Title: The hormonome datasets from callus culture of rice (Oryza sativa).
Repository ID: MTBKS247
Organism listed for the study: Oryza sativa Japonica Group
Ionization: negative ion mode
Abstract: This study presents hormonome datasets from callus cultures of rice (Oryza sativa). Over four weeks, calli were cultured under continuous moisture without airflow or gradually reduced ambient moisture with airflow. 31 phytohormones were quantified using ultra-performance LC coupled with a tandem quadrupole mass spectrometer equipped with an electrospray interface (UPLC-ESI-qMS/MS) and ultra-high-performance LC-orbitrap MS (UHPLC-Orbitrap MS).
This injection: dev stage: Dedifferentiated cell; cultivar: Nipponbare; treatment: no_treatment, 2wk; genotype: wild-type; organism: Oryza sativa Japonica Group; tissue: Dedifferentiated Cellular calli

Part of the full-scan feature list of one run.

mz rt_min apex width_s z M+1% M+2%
179.108 10.05 2.1e3 7 - - -
179.035 10.08 1.3e5 8 - - -
174.122 10.11 1.0e3 3 - - -
179.048 10.11 6.1e4 6 - - -
174.041 10.15 2.7e3 63 - - -
179.002 10.20 5.4e4 5 - - -
174.068 10.21 2.2e3 6 - - -
179.010 10.21 8.8e3 119 - - -
178.994 10.24 3.9e3 119 - - -
179.119 10.28 5.4e4 5 - - -
174.092 10.29 9.6e2 4 - - -
174.096 10.30 1.9e3 9 - - -
174.078 10.36 1.0e3 3 - - -
174.122 10.39 5.5e3 6 - - -
174.078 10.40 1.1e3 2 - - -
179.056 10.43 6.5e3 74 - - -
179.072 10.44 3.1e4 9 - - -
174.078 10.46 7.4e2 2 - - -
174.078 10.54 6.3e2 2 - - -
179.087 10.61 4.7e5 6 - - -
179.014 10.64 9.7e3 5 - - -
174.085 10.65 3.2e5 5 - - -
178.978 10.65 1.1e4 5 - - -
174.056 10.74 3.0e4 8 - - -
179.083 10.74 1.4e3 3 - - -
179.108 10.78 1.7e3 8 - - -
174.078 10.81 9.9e2 12 - - -
178.999 10.85 3.9e3 75 - - -
178.978 10.88 1.3e4 10 - - -
179.119 10.93 1.7e3 7 - - -
179.002 10.96 6.2e2 3 - - -
179.062 10.97 1.5e3 2 - - -
179.030 10.98 7.0e2 3 - - -
179.071 11.00 3.5e5 8 - - -
174.110 11.01 2.7e3 5 - - -
174.078 11.03 7.4e2 3 - - -
179.081 11.03 1.8e3 2 - - -
174.122 11.05 1.7e4 5 - - -
179.014 11.10 1.3e4 30 - - -
178.978 11.11 1.8e4 28 - - -
179.082 11.15 2.5e3 10 - - -
174.077 11.17 8.2e3 7 - - -
174.122 11.22 1.8e4 11 - - -
179.071 11.22 3.1e5 6 - - -
179.082 11.26 3.6e3 9 - - -
179.056 11.28 5.0e3 27 - - -
179.064 11.37 1.1e3 2 - - -
179.035 11.39 7.5e5 6 - - -
174.077 11.42 8.8e2 3 - - -
174.049 11.42 1.6e3 35 - - -
179.108 11.44 1.6e3 10 - - -
263.150 11.52 1.1e4 3 - - -
263.140 11.52 2.0e3 4 - - -
269.103 11.55 5.5e4 5 - - -
263.112 11.56 8.0e4 4 - - -
263.077 11.59 1.6e4 8 - - -
263.084 11.63 9.5e2 3 - - -
269.249 11.64 1.5e3 12 - - -
263.059 11.69 6.4e3 5 - - -
263.124 11.69 6.4e3 3 - - -
269.159 11.70 1.5e3 3 - - -
269.151 11.70 2.0e3 2 - - -
263.104 11.72 1.1e4 16 - - -
269.151 11.75 1.7e3 3 - - -
269.114 11.76 5.2e3 5 - - -
263.035 11.77 2.0e3 4 - - -
263.130 11.78 1.9e3 7 - - -
269.248 11.80 1.1e3 3 - - -
269.151 11.82 3.3e3 11 - - -
263.150 11.83 2.2e5 6 - - -
263.164 11.85 1.8e3 5 - - -
263.068 11.87 2.7e3 21 - - -
263.035 11.88 2.6e3 3 - - -
269.249 11.90 1.9e3 4 - - -
263.092 11.91 2.5e4 6 - - -
269.115 11.95 2.1e3 8 - - -
263.125 11.97 2.7e4 6 - - -
263.113 11.99 5.1e3 14 - - -
269.139 12.02 4.6e5 6 - - -
269.088 12.05 4.9e3 28 - - -
263.056 12.07 3.4e3 19 - - -
269.166 12.07 8.2e3 4 - - -
269.067 12.09 1.1e4 6 - - -
269.093 12.13 1.6e4 4 - - -
263.129 12.14 7.6e4 5 - - -
269.115 12.16 3.7e3 9 - - -
269.151 12.16 3.3e3 10 - - -
269.158 12.16 1.2e3 4 - - -
263.068 12.17 2.5e3 5 - - -
263.140 12.18 1.9e4 5 - - -
263.035 12.18 2.6e3 14 - - -
269.103 12.19 2.1e5 5 - - -
269.060 12.22 1.2e3 4 - - -
263.076 12.22 1.5e4 8 - - -
269.088 12.23 5.3e3 9 - - -
269.159 12.24 1.4e3 3 - - -
269.176 12.26 1.1e4 6 - - -
263.150 12.32 8.0e6 6 - - -
269.093 12.40 9.6e4 5 - - -
269.159 12.43 3.0e4 4 - - -
263.104 12.46 5.4e4 5 - - -
263.140 12.50 2.2e3 10 - - -
263.041 12.53 1.7e3 6 - - -
269.150 12.54 6.8e3 8 - - -
263.092 12.61 6.2e4 5 - - -
269.249 12.61 1.3e3 3 - - -
269.159 12.63 1.9e3 3 - - -
269.139 12.66 1.6e5 5 - - -
262.976 12.66 1.6e3 12 - - -
263.069 12.68 4.6e3 6 - - -
269.059 12.70 1.9e3 4 - - -
269.095 12.73 2.2e3 2 - - -
269.005 12.73 1.3e3 4 - - -
269.159 12.76 2.5e3 5 - - -
269.046 12.76 1.4e3 3 - - -
263.035 12.76 1.1e3 2 - - -
269.151 12.79 2.2e4 5 - - -
263.150 12.80 1.4e5 5 - - -
263.176 12.83 4.6e3 10 - - -
269.123 12.84 7.4e3 9 - - -
263.129 12.88 3.7e4 4 - - -
263.140 12.91 3.2e3 7 - - -
262.976 12.92 1.3e3 2 - - -
269.176 12.92 5.5e4 4 - - -
269.060 12.94 1.0e4 5 - - -
269.129 12.95 2.2e3 3 - - -
263.077 12.95 1.3e5 4 - - -
269.067 12.96 2.3e3 18 - - -
269.159 12.96 1.6e3 7 - - -
263.150 12.99 1.4e5 5 - - -
269.140 13.01 2.8e5 6 - - -
269.166 13.07 8.3e5 5 - - -
263.085 13.08 2.6e4 5 - - -
263.076 13.09 1.2e5 6 - - -
269.175 13.11 6.5e4 7 - - -
263.129 13.12 1.2e5 5 - - -
263.150 13.16 4.1e4 5 - - -
269.139 13.20 2.3e5 6 - - -
263.140 13.22 3.7e3 7 - - -
263.069 13.22 1.7e3 10 - - -
268.999 13.29 5.3e4 5 - - -
263.041 13.30 1.8e3 4 - - -
262.976 13.32 1.1e3 2 - - -
263.177 13.34 1.9e3 6 - - -
269.068 13.36 4.0e3 8 - - -
269.123 13.36 2.4e4 6 - - -
263.041 13.38 1.4e3 6 - - -
269.176 13.38 3.9e4 5 - - -
269.006 13.41 1.4e3 3 - - -
263.085 13.43 3.3e3 4 - - -
263.069 13.43 2.6e3 7 - - -
262.976 13.44 1.3e3 4 - - -
269.151 13.50 2.3e3 4 - - -
268.999 13.54 2.3e4 6 - - -
263.056 13.55 3.9e3 22 - - -
263.113 13.58 6.9e3 8 - - -
269.082 13.62 2.0e3 11 - - -
269.176 13.65 4.1e4 5 - - -
263.177 13.68 3.6e3 4 - - -
269.115 13.70 2.9e3 12 - - -
268.999 13.70 1.4e3 2 - - -
263.069 13.70 1.8e3 14 - - -
262.988 13.71 1.0e4 5 - - -
263.150 13.75 2.5e4 6 - - -
269.103 13.76 9.3e5 5 - - -
263.096 13.77 7.9e4 5 - - -
263.140 13.80 5.6e3 6 - - -
263.056 13.80 2.4e3 14 - - -
269.249 13.82 1.2e3 3 - - -
263.069 13.85 1.5e3 5 - - -
269.151 13.85 1.5e3 3 - - -
269.082 13.86 4.7e3 6 - - -
263.041 13.87 2.1e3 25 - - -
263.104 13.92 6.7e3 6 - - -
263.177 13.94 1.2e3 2 - - -
269.123 13.95 7.7e3 6 - - -
269.159 13.96 2.4e3 6 - - -
263.096 13.97 4.7e4 5 - - -
263.150 13.98 1.6e5 12 - - -
269.115 13.99 2.6e3 11 - - -
263.069 14.02 1.2e3 3 - - -
269.067 14.02 2.0e3 10 - - -
268.999 14.08 8.3e3 6 - - -
263.165 14.09 1.4e3 3 - - -
263.177 14.12 1.5e3 5 - - -
269.118 14.14 1.7e3 4 - - -
269.159 14.14 1.5e3 2 - - -
263.087 14.14 2.9e3 4 - - -
263.041 14.14 1.7e3 7 - - -
263.069 14.15 1.1e3 6 - - -
262.993 14.18 8.2e2 2 - - -
263.069 14.24 1.1e3 6 - - -
269.103 14.25 6.4e5 5 - - -
269.176 14.28 2.8e5 6 - - -
263.056 14.32 2.1e3 5 - - -
269.151 14.32 1.3e3 5 - - -
263.177 14.32 1.5e3 4 - - -
269.067 14.35 2.1e3 9 - - -
269.017 14.35 1.7e3 4 - - -
263.068 14.36 1.3e3 3 - - -
263.129 14.39 1.0e4 11 - - -
263.113 14.39 3.2e3 10 - - -
269.088 14.39 9.6e3 29 - - -
263.056 14.41 2.1e3 6 - - -
263.006 14.43 1.8e4 6 - - -
263.140 14.44 2.4e3 8 - - -
263.041 14.47 2.1e3 19 - - -
268.999 14.48 2.2e3 8 - - -
209.072 14.53 3.4e3 3 - - -
209.155 14.54 1.9e3 4 - - -
208.940 14.54 1.0e3 4 - - -
214.088 14.54 2.0e3 8 - - -
214.003 14.55 1.5e3 7 - - -
214.134 14.55 7.9e2 2 - - -
209.101 14.57 2.4e3 6 - - -
208.985 14.60 1.3e3 8 - - -
209.057 14.61 1.6e3 11 - - -
209.155 14.61 1.1e3 2 - - -
214.117 14.62 4.5e5 5 - - -
209.014 14.66 1.1e3 3 - - -
214.173 14.67 1.5e3 2 - - -
209.155 14.68 9.1e2 8 - - -
214.145 14.70 1.4e6 6 - - -
209.005 14.74 6.0e3 149 - - -
214.036 14.83 7.9e2 3 - - -
214.003 14.84 1.8e3 7 - - -
209.046 14.84 6.3e3 149 - - -
209.155 14.87 2.7e3 8 - - -
209.101 14.90 1.0e4 6 - - -
214.109 14.94 1.8e4 8 - - -
214.072 14.97 1.8e3 16 - - -
209.155 14.99 1.1e3 3 - - -
214.088 15.01 8.5e2 4 - - -
209.013 15.03 1.0e3 2 - - -
214.080 15.06 1.1e3 5 - - -
214.063 15.07 2.1e3 8 - - -
209.082 15.11 2.3e4 12 - - -
209.057 15.14 2.0e3 20 - - -
209.021 15.14 8.2e2 2 - - -
214.117 15.16 1.5e5 6 - - -
208.985 15.18 1.9e3 30 - - -
214.149 15.19 6.0e5 6 - - -
209.094 15.24 7.8e3 95 - - -
209.119 15.26 2.7e4 9 - - -
209.101 15.32 1.1e3 4 - - -
214.080 15.32 9.1e2 3 - - -
209.155 15.41 1.8e3 15 - - -
214.150 15.42 2.1e4 6 - - -
209.101 15.45 1.2e3 5 - - -
214.003 15.46 1.9e3 19 - - -
209.057 15.46 1.7e3 11 - - -
214.088 15.47 4.7e3 6 - - -
214.072 15.48 1.4e3 7 - - -
214.036 15.53 1.0e3 2 - - -
214.080 15.54 9.6e2 6 - - -
214.051 15.59 7.3e2 2 - - -
214.072 15.59 1.1e3 8 - - -
214.003 15.64 2.0e3 2 - - -
209.155 15.64 1.4e3 14 - - -
214.153 15.66 1.1e3 4 - - -
209.020 15.69 8.7e2 2 - - -
208.985 15.73 1.6e3 5 - - -
209.013 15.73 1.2e3 7 - - -
214.080 15.75 9.5e2 3 - - -
209.067 15.76 1.4e4 37 - - -
214.072 15.77 1.5e3 9 - - -
214.153 15.78 1.3e3 5 - - -
214.109 15.80 2.9e3 44 - - -
214.036 15.81 8.6e2 4 - - -
209.014 15.83 1.1e3 8 - - -
214.080 15.84 9.0e2 3 - - -
214.153 15.85 1.4e3 3 - - -
209.101 15.92 1.2e5 7 - - -
214.072 15.93 1.1e3 2 - - -
214.080 15.99 9.9e2 6 - - -
209.013 16.00 1.1e3 3 - - -
214.088 16.00 1.8e3 8 - - -
214.063 16.00 1.7e3 4 - - -
214.182 16.00 1.2e3 4 - - -
209.086 16.01 1.4e3 2 - - -
214.036 16.01 1.1e3 3 - - -
208.985 16.02 1.8e3 17 - - -
209.155 16.04 1.2e3 10 - - -
214.072 16.05 1.6e3 10 - - -
209.094 16.10 7.2e3 6 - - -
214.153 16.13 1.3e3 3 - - -
209.101 16.14 2.8e5 6 - - -
209.082 16.14 1.9e5 6 - - -
214.036 16.19 1.2e3 5 - - -
214.072 16.23 1.5e3 10 - - -
214.081 16.23 7.3e2 3 - - -
214.153 16.24 2.0e3 14 - - -
214.036 16.27 8.3e2 3 - - -
209.155 16.29 1.8e3 14 - - -
214.088 16.35 2.2e3 10 - - -
214.036 16.39 1.2e3 5 - - -
214.003 16.41 1.9e3 15 - - -
209.009 16.44 3.8e3 37 - - -
214.145 16.47 2.7e5 7 - - -
209.119 16.47 3.6e4 8 - - -
214.036 16.51 9.7e2 8 - - -
209.020 16.57 1.1e3 3 - - -
214.117 16.58 6.1e3 11 - - -
214.153 16.60 3.3e3 13 - - -
209.013 16.64 1.3e3 6 - - -
209.057 16.66 2.3e3 11 - - -
209.102 16.67 3.2e3 9 - - -
214.063 16.68 1.6e3 12 - - -
214.003 16.70 2.0e3 13 - - -
209.155 16.70 1.2e3 3 - - -
209.021 16.70 1.0e3 2 - - -
214.124 16.72 1.0e3 5 - - -
208.985 16.76 1.9e3 42 - - -
209.014 16.76 7.0e2 2 - - -
209.021 16.78 1.2e3 2 - - -
214.081 16.80 1.1e3 5 - - -
214.072 16.80 1.4e3 12 - - -
209.013 16.85 1.3e3 3 - - -
209.020 16.87 1.3e3 3 - - -
209.155 16.91 7.9e3 8 - - -
209.014 16.93 1.2e3 5 - - -
209.020 16.94 1.1e3 3 - - -
214.072 16.96 1.3e3 5 - - -
214.080 16.97 6.9e2 3 - - -
331.157 17.02 4.2e3 19 - - -
333.099 17.03 1.9e3 4 - - -
331.120 17.03 7.4e3 6 - - -
333.219 17.03 2.7e3 5 - - -
331.071 17.04 2.3e3 4 - - -
333.022 17.04 1.9e3 3 - - -
331.204 17.05 3.6e3 17 - - -
333.183 17.06 6.0e3 9 - - -
333.111 17.08 1.8e3 7 - - -
333.229 17.11 8.9e3 11 - - -
331.187 17.12 1.6e3 3 - - -
333.147 17.17 9.2e3 17 - - -
333.100 17.17 1.9e3 8 - - -
333.171 17.22 1.8e4 9 - - -
331.249 17.28 1.6e5 5 - - -
333.255 17.29 3.9e3 6 - - -
333.219 17.31 1.6e3 4 - - -
331.266 17.37 6.0e3 4 - - -
333.192 17.38 9.8e4 6 - - -
333.207 17.45 1.7e3 3 - - -
331.214 17.45 1.0e5 8 - - -
333.031 17.48 6.7e3 8 - - -
333.219 17.48 2.9e3 10 - - -
331.240 17.50 6.3e6 10 - - -
333.245 17.51 4.8e4 9 - - -
333.022 17.53 1.5e3 2 - - -
331.141 17.56 2.0e4 8 - - -
333.192 17.57 1.7e5 6 - - -
331.159 17.60 1.0e4 7 - - -
331.192 17.60 7.7e3 5 - - -
331.120 17.60 3.7e3 3 - - -
333.077 17.64 1.8e4 10 - - -
331.062 17.64 1.7e4 8 - - -
333.147 17.67 3.0e3 10 - - -
331.000 17.69 1.6e4 89 - - -
331.240 17.70 3.1e6 6 - - -
333.245 17.70 2.3e4 6 - - -
333.023 17.70 1.1e3 4 - - -
333.245 17.83 1.2e4 5 - - -
333.119 17.83 3.6e3 26 - - -
331.223 17.84 6.3e3 3 - - -
333.031 17.84 1.7e3 8 - - -
331.260 17.85 1.1e4 4 - - -
333.229 17.85 2.0e3 4 - - -
331.257 17.86 8.1e3 5 - - -
331.193 17.86 2.9e3 2 - - -
331.131 17.86 2.5e3 11 - - -
333.182 17.88 3.4e3 12 - - -
333.191 17.91 2.4e4 14 - - -
331.177 17.91 9.2e4 15 - - -
331.095 17.95 1.9e3 3 - - -
331.062 17.97 1.7e4 9 - - -
331.053 17.99 3.5e3 9 - - -
333.168 18.01 2.3e6 6 - - -
331.249 18.02 5.3e4 6 - - -
331.167 18.12 8.9e3 9 - - -
333.119 18.13 2.5e3 9 - - -
333.284 18.15 3.0e3 5 - - -
333.101 18.15 2.2e3 8 - - -
333.219 18.16 2.5e3 8 - - -
331.229 18.16 1.5e3 2 - - -
331.104 18.17 3.7e3 27 - - -
331.131 18.17 1.7e3 8 - - -
333.207 18.19 7.3e3 6 - - -
333.255 18.19 6.0e3 6 - - -
331.249 18.20 2.5e5 5 - - -
333.075 18.22 2.4e3 9 - - -
333.182 18.23 4.2e3 7 - - -
331.177 18.25 7.1e4 10 - - -
333.192 18.27 2.0e4 11 - - -
333.156 18.27 6.7e3 24 - - -
333.119 18.27 3.7e3 16 - - -
331.122 18.31 1.1e4 7 - - -
331.156 18.35 1.4e4 10 - - -
333.110 18.36 1.4e3 2 - - -
331.203 18.36 5.8e3 10 - - -
